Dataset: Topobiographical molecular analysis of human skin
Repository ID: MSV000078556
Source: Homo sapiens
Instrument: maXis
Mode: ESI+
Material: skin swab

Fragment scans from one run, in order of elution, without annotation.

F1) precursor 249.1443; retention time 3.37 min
ProductMz  relative abundance %
249.144  100
120.987  12
119.087  10
164.057  9
176.087  9
143.107  8
231.137  8
111.081  7
113.975  7
209.084  7
195.059  7
206.116  7
228.049  7
105.030  7
115.075  7
187.076  7
204.100  7
220.106  7

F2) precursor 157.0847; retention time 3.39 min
ProductMz  relative abundance %
117.090  100
101.023  13
139.074  11
91.051  11
155.103  10
118.093  10
137.096  10
119.082  9
135.098  9
97.065  8
127.115  8
144.022  7
157.089  7
99.008  7
120.092  6
131.970  6
109.063  6
135.119  6

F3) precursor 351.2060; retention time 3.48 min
ProductMz  relative abundance %
349.198  100
181.131  73
171.065  59
154.119  51
225.110  47
170.054  38
349.164  37
111.044  31
165.090  30
139.040  25
127.037  24
331.189  22
285.158  22
293.171  22
111.078  20
221.075  20
265.102  20
253.108  19

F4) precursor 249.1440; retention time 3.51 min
ProductMz  relative abundance %
249.145  100
209.113  11
247.088  10
187.109  9
128.061  6
134.097  6
153.050  6
177.069  6
212.174  6
177.042  5
111.078  5
129.050  5
175.029  5
247.128  5
157.097  5
151.107  4
164.027  4
181.089  4

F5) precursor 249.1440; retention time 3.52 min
ProductMz  relative abundance %
249.145  100
209.109  6
216.078  5
161.096  5
138.060  5
227.002  5
134.060  5
173.091  5
184.097  5
193.118  5
205.120  5
105.072  4
131.087  4
137.100  4
217.014  4
209.063  4
213.107  4
104.058  4

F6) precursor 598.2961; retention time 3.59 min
ProductMz  relative abundance %
598.298  100
184.072  74
124.999  14
185.072  9
173.128  5
151.041  4
339.120  4
167.072  4
119.084  4
104.105  4
335.185  4
325.194  3
365.133  3
595.334  3
105.035  3
215.097  3
125.095  3
484.761  3

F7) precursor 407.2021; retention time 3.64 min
ProductMz  relative abundance %
407.202  100
373.182  33
251.126  31
405.219  17
405.191  16
405.248  12
365.134  8
225.109  7
334.064  7
333.237  7
305.147  6
371.212  6
155.087  6
163.074  6
265.102  6
122.034  6
151.083  6
233.075  6

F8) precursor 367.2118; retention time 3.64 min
ProductMz  relative abundance %
365.135  100
365.192  19
367.207  18
349.204  13
145.101  10
165.092  9
183.100  7
333.205  6
109.064  6
159.074  6
227.116  6
99.043  6
292.201  5
155.108  5
267.156  5
106.079  5
187.060  5
95.049  4

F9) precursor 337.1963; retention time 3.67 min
ProductMz  relative abundance %
337.196  100
335.177  39
335.148  13
277.136  11
277.174  10
237.206  8
261.112  8
308.141  8
213.096  7
215.139  7
197.078  7
278.180  7
319.133  7
319.156  7
128.070  7
145.105  7
169.125  7
232.096  7

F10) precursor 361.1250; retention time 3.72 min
ProductMz  relative abundance %
163.074  100
105.034  36
329.102  29
361.127  21
164.079  14
359.207  9
123.082  8
307.188  8
197.063  7
325.200  7
291.191  6
93.068  6
179.068  5
289.179  5
334.129  5
139.040  5
168.069  5
343.159  5

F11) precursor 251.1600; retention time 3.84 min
ProductMz  relative abundance %
251.162  100
249.144  18
191.105  16
197.008  11
107.097  8
234.156  8
133.104  7
197.131  7
141.050  7
195.104  7
123.047  6
127.104  6
157.102  6
161.137  6
187.074  6
231.137  6
97.063  6
105.031  6

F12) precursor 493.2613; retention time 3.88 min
ProductMz  relative abundance %
475.253  100
227.125  36
491.260  25
245.137  20
457.238  19
105.071  18
95.085  17
439.230  15
477.329  15
133.102  14
217.092  14
267.151  13
429.232  13
121.067  13
305.162  13
411.237  12
189.108  12
209.161  12

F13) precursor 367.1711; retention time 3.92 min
ProductMz  relative abundance %
365.136  100
367.170  9
365.232  9
195.105  7
205.125  7
351.255  6
243.098  6
167.104  6
221.113  5
161.137  5
347.178  5
274.128  5
147.118  4
153.093  4
270.097  4
107.040  4
142.077  4
156.107  4

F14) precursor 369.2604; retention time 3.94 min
ProductMz  relative abundance %
367.208  100
367.141  16
149.054  15
249.154  14
351.213  12
331.200  11
349.235  10
277.219  9
225.110  9
310.169  9
351.276  8
117.001  8
197.045  8
203.144  8
323.145  8
339.164  8
147.121  8
196.099  8

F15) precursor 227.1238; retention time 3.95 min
ProductMz  relative abundance %
227.124  100
149.058  15
209.152  7
151.113  6
109.100  5
207.135  5
155.108  4
163.144  4
225.106  4
127.075  4
151.078  3
225.149  3
105.034  3
140.998  3
147.116  3
210.153  3
191.141  3
135.081  3

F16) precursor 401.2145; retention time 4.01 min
ProductMz  relative abundance %
401.215  100
213.108  18
229.090  13
163.074  13
227.126  11
383.205  11
171.100  10
105.031  10
238.090  9
125.096  7
309.217  6
241.140  6
209.117  6
349.224  6
365.192  6
157.086  6
175.095  6
367.206  6

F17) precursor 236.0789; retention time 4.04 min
ProductMz  relative abundance %
163.075  100
105.033  25
117.090  13
236.079  7
123.044  4

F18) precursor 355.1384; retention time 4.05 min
ProductMz  relative abundance %
236.079  100
355.136  12
155.069  10
273.067  9
118.085  9
107.084  8
227.161  7
353.196  6
261.131  5
167.106  5
339.216  5
339.176  5
163.028  5
337.203  5
339.107  4
311.069  4
316.174  4
192.122  4

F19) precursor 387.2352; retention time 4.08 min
ProductMz  relative abundance %
387.236  100
125.097  25
227.128  23
369.231  20
189.112  17
367.208  16
245.140  16
371.205  15
311.046  14
351.225  12
333.244  12
143.105  12
211.130  11
181.087  10
171.101  10
163.109  10
167.102  10
295.191  10

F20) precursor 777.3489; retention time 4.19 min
ProductMz  relative abundance %
777.351  100
149.100  18
91.055  15
221.123  14
131.083  12
337.193  12
141.070  12
474.533  11
125.055  11
253.159  11
601.394  11
433.217  10
568.735  10
475.998  10
184.062  10
260.021  10
367.207  10
623.375  10

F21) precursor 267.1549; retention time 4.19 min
ProductMz  relative abundance %
267.156  100
249.181  11
125.097  11
226.102  8
181.016  8
245.071  8
119.087  7
154.079  7
250.153  7
93.068  7
209.119  7
233.221  7
265.143  7
137.094  6
155.050  6
167.109  6
221.134  6
237.074  6

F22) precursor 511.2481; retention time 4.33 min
ProductMz  relative abundance %
511.248  100
363.203  24
509.277  17
475.305  13
205.121  11
509.226  10
181.122  10
221.115  9
280.181  9
477.270  9
489.304  8
171.065  8
219.091  8
364.206  8
247.144  8
493.313  8
345.197  7
361.238  7

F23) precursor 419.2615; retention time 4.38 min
ProductMz  relative abundance %
401.252  100
385.219  47
245.138  42
213.113  28
227.127  24
383.241  24
241.140  23
217.142  20
259.154  19
203.126  18
402.260  16
97.104  13
97.063  13
386.232  13
263.097  12
228.126  11
261.104  10
131.088  10

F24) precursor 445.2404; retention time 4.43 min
ProductMz  relative abundance %
227.127  100
427.231  86
239.127  77
409.224  51
428.237  21
411.239  20
257.136  20
209.115  17
391.248  17
245.136  16
137.094  16
133.099  12
410.220  11
119.085  11
261.110  11
240.131  11
407.258  11
243.128  10

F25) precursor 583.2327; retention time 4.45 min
ProductMz  relative abundance %
583.234  100
581.354  30
293.177  16
533.312  16
581.297  16
125.097  16
268.154  15
129.064  14
551.305  14
125.059  14
149.093  13
564.360  13
563.350  12
580.350  12
143.083  11
581.259  11
175.108  10
280.185  10

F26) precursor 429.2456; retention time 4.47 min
ProductMz  relative abundance %
395.278  100
377.271  55
393.269  41
395.243  38
135.077  28
411.236  28
241.145  24
426.252  24
393.227  24
375.221  23
125.093  22
359.260  21
412.239  21
413.249  20
227.131  18
265.180  17
427.270  17
123.080  16

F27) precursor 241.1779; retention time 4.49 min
ProductMz  relative abundance %
163.075  100
105.033  53
164.077  16
239.083  13
197.142  11
221.149  11
117.069  9
169.042  9
106.035  9
147.116  9
189.124  9
123.078  8
200.064  8
126.102  8
208.087  8
223.060  8
239.125  8
107.087  8

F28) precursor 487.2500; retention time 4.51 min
ProductMz  relative abundance %
469.242  100
227.127  49
299.149  41
245.136  29
451.229  29
243.122  21
470.243  17
452.230  14
225.107  11
365.195  11
93.072  10
107.085  10
455.273  9
171.102  9
223.101  9
449.283  8
228.127  8
267.151  8

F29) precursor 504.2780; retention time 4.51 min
ProductMz  relative abundance %
469.242  100
227.127  70
470.246  46
299.149  30
119.085  27
504.273  20
135.079  20
245.135  20
105.068  18
267.159  17
262.109  14
467.303  14
228.129  14
202.137  13
233.079  12
300.153  12
487.334  12
279.159  12

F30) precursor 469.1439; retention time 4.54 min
ProductMz  relative abundance %
469.145  100
261.110  10
467.265  6
435.269  5
466.249  5
245.141  4
165.089  4
187.113  3
436.268  3
209.118  3
299.193  3
451.304  3
249.154  3
415.249  3
413.191  3
431.282  3
111.079  2
267.163  2

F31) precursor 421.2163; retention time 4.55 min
ProductMz  relative abundance %
421.218  100
419.242  36
385.258  34
419.204  14
261.105  11
243.157  9
123.042  9
233.112  9
203.127  8
217.142  8
366.251  8
218.148  7
166.134  7
262.119  7
270.133  6
109.100  6
173.096  6
207.131  6

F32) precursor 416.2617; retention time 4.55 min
ProductMz  relative abundance %
211.131  100
399.236  43
193.122  31
227.128  26
245.137  22
229.142  18
261.109  17
212.133  15
183.134  14
133.098  12
145.102  12
383.243  11
171.101  11
379.209  11
379.247  11
230.150  10
400.236  10
175.111  9

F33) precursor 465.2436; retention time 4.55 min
ProductMz  relative abundance %
465.244  100
463.261  17
429.253  15
149.024  14
341.103  13
463.224  12
237.076  11
105.035  9
291.152  9
433.262  8
245.143  8
149.059  8
369.695  7
193.083  6
120.088  6
230.110  6
193.159  6
227.123  6

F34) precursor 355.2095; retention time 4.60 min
ProductMz  relative abundance %
167.106  100
107.084  41
171.100  29
353.232  17
123.077  14
168.107  11
149.095  11
237.154  11
189.113  11
185.113  10
223.092  10
339.202  10
153.086  9
321.196  9
216.101  9
95.089  8
243.097  8
338.209  8

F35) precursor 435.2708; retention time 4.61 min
ProductMz  relative abundance %
435.272  100
399.237  58
227.126  30
245.138  24
229.144  18
433.255  14
433.214  13
400.239  12
239.161  10
228.130  9
273.141  9
401.251  9
417.265  9
319.172  8
218.076  7
381.221  7
415.229  7
237.148  7

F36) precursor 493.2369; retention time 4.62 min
ProductMz  relative abundance %
493.241  100
491.265  11
249.108  10
491.297  10
125.096  10
293.177  6
235.146  6
491.208  6
473.235  6
477.323  6
245.139  5
345.206  5
195.098  5
219.100  5
105.070  5
395.221  5
457.296  5
131.084  4

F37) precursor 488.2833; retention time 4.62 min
ProductMz  relative abundance %
453.249  100
245.137  98
227.127  84
283.153  84
261.110  27
209.119  26
111.083  20
453.337  18
454.252  18
267.158  16
145.101  15
455.268  15
163.108  14
246.140  14
171.097  13
454.337  13
199.092  13
95.083  12

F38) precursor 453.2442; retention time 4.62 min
ProductMz  relative abundance %
453.244  100
227.130  15
451.261  12
433.253  10
451.226  9
261.116  8
293.169  7
209.116  7
364.226  7
217.122  7
415.242  7
375.216  6
127.145  6
175.087  6
259.102  6
241.145  5
399.231  5
400.260  5

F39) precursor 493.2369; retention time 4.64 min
ProductMz  relative abundance %
493.239  100
454.340  20
491.295  16
491.255  14
401.214  11
99.077  10
227.125  10
261.146  10
133.098  9
143.102  9
461.208  9
251.168  9
475.301  9
211.131  9
209.151  8
234.158  8
490.294  8
245.136  7

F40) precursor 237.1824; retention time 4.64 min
ProductMz  relative abundance %
163.075  100
105.033  48
151.111  16
109.098  14
155.106  13
121.102  12
164.080  11
152.116  10
119.085  9
128.113  8
135.077  8
179.095  8
198.092  8
111.082  7
127.113  7
149.056  7
101.060  7
221.151  7

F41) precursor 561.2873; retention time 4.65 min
ProductMz  relative abundance %
227.123  100
401.213  45
525.264  42
213.113  40
543.281  39
383.204  33
387.201  29
505.346  25
527.304  25
402.219  24
373.184  22
526.265  20
544.282  20
365.137  19
447.263  19
507.261  19
357.214  18
125.057  17

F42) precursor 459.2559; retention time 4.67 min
ProductMz  relative abundance %
441.247  100
253.142  86
227.129  76
423.239  66
271.153  31
228.134  25
254.144  23
442.245  20
133.101  18
245.136  16
125.095  12
107.049  12
425.263  11
272.150  11
107.089  10
183.101  10
421.245  10
289.181  9

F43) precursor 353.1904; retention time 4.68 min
ProductMz  relative abundance %
353.193  100
351.215  27
167.107  25
351.177  25
107.083  16
207.102  14
125.096  12
337.244  9
251.135  9
334.233  9
221.112  9
227.177  9
258.168  9
91.055  8
105.072  8
109.101  8
167.071  8
236.139  8

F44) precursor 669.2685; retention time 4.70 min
ProductMz  relative abundance %
669.273  100
288.281  22
667.350  16
227.125  15
105.071  14
316.285  14
425.211  14
631.336  14
153.088  13
465.246  13
147.077  11
97.063  10
149.095  10
653.338  10
136.930  10
369.185  10
519.306  10
141.095  9

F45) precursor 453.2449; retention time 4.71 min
ProductMz  relative abundance %
453.246  100
451.233  34
451.263  30
239.136  15
166.085  14
185.116  14
209.109  14
197.117  12
377.260  12
439.276  12
175.079  12
315.185  12
170.989  11
179.034  11
205.095  11
170.122  10
437.777  10
218.117  10

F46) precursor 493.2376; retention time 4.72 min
ProductMz  relative abundance %
493.241  100
245.139  15
165.088  14
97.061  14
251.156  13
455.264  12
491.255  12
491.289  12
111.084  11
127.115  11
438.335  11
293.197  10
189.131  9
98.066  9
119.048  9
229.101  9
243.128  9
315.192  9

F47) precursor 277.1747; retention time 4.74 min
ProductMz  relative abundance %
277.176  100
201.126  11
187.006  9
191.137  9
150.141  9
255.054  9
99.043  9
105.078  9
149.013  9
156.064  9
250.090  9
131.084  8
155.144  8
235.131  8
262.193  8
135.082  8
184.103  8
248.095  8

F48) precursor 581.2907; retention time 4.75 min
ProductMz  relative abundance %
581.294  100
579.346  39
267.154  20
125.095  12
123.077  11
567.338  10
549.332  10
561.333  10
405.218  10
579.256  10
119.083  10
177.136  9
563.295  9
227.130  9
97.030  8
232.138  8
421.174  8
182.163  8

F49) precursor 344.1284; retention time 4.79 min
ProductMz  relative abundance %
163.074  100
105.033  45
344.132  27
309.203  12
106.039  12
185.116  11
251.084  10
161.129  8
164.080  7
324.178  7
273.062  7
119.085  6
196.102  6
292.198  6
155.073  5
292.239  5
300.087  5
327.689  5

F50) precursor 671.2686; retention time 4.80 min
ProductMz  relative abundance %
669.271  100
227.132  60
163.073  35
651.312  35
669.372  30
619.355  29
650.305  25
141.071  23
637.327  23
281.163  22
343.162  22
668.320  22
139.078  20
668.351  20
131.080  20
235.129  19
271.153  19
105.072  18

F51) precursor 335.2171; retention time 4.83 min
ProductMz  relative abundance %
335.218  100
333.205  50
149.063  41
319.186  19
150.064  15
294.984  13
253.095  13
201.120  12
322.302  12
183.095  11
235.132  11
246.144  11
285.054  11
293.140  11
106.036  11
171.135  11
193.087  10
317.090  10

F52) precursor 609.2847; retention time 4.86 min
ProductMz  relative abundance %
609.288  100
337.104  7
107.085  6
267.155  6
589.365  6
446.243  5
574.360  5
365.134  5
387.244  5
606.405  5
209.079  5
573.363  5
405.232  5
209.153  5
607.321  5
606.326  5
159.084  4
370.234  4

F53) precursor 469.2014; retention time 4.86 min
ProductMz  relative abundance %
469.202  100
227.123  14
409.179  14
147.116  12
195.129  12
105.068  12
267.160  11
451.311  10
209.112  10
125.095  10
277.173  9
299.144  9
435.252  9
435.291  9
449.273  9
375.206  8
207.082  7
256.042  7

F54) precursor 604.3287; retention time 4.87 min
ProductMz  relative abundance %
569.293  100
365.134  54
570.300  51
399.205  38
445.243  29
387.237  29
227.128  29
571.304  29
261.104  24
467.234  20
401.217  20
189.110  18
213.114  18
383.212  18
245.138  18
415.246  18
587.347  18
125.096  17

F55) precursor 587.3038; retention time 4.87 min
ProductMz  relative abundance %
569.295  100
227.127  51
399.203  48
413.214  42
570.298  40
383.204  35
213.112  26
553.332  25
95.086  24
105.069  22
414.221  21
401.219  20
117.069  19
123.080  19
139.074  18
175.098  17
231.128  16
551.361  16

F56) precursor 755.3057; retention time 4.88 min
ProductMz  relative abundance %
755.310  100
105.068  18
193.099  17
143.083  11
752.398  11
253.157  10
696.290  10
149.098  10
235.147  10
307.152  10
417.228  10
169.097  10
614.289  10
753.493  9
519.296  9
221.129  8
370.724  8
207.119  8

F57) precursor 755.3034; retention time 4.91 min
ProductMz  relative abundance %
755.308  100
195.115  12
752.378  12
753.372  11
157.099  9
121.100  9
253.158  9
515.218  9
499.297  8
751.378  8
121.065  7
141.067  7
95.088  7
155.088  6
209.072  6
752.418  6
95.049  6
233.120  6

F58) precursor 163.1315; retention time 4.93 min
ProductMz  relative abundance %
105.033  100
106.036  16
118.044  7
163.130  7
141.050  6
123.079  6
126.046  6
135.045  6
142.065  5
107.069  5
144.000  5
152.074  5
161.096  5

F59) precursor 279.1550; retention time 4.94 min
ProductMz  relative abundance %
279.154  100
149.014  13
105.064  8
170.062  8
277.175  7
111.117  7
151.112  7
142.079  7
163.072  7
199.140  7
111.084  7
176.981  7
181.121  7
247.059  7
199.062  6
203.178  6
237.105  6
256.074  6

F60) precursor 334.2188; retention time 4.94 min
ProductMz  relative abundance %
149.059  100
105.033  40
171.098  22
175.145  14
150.062  11
151.114  9
139.077  8
275.136  8
143.114  8
93.072  7
151.069  7
189.113  7
148.070  6
247.121  6
125.098  6
260.117  6
279.201  6
109.088  6
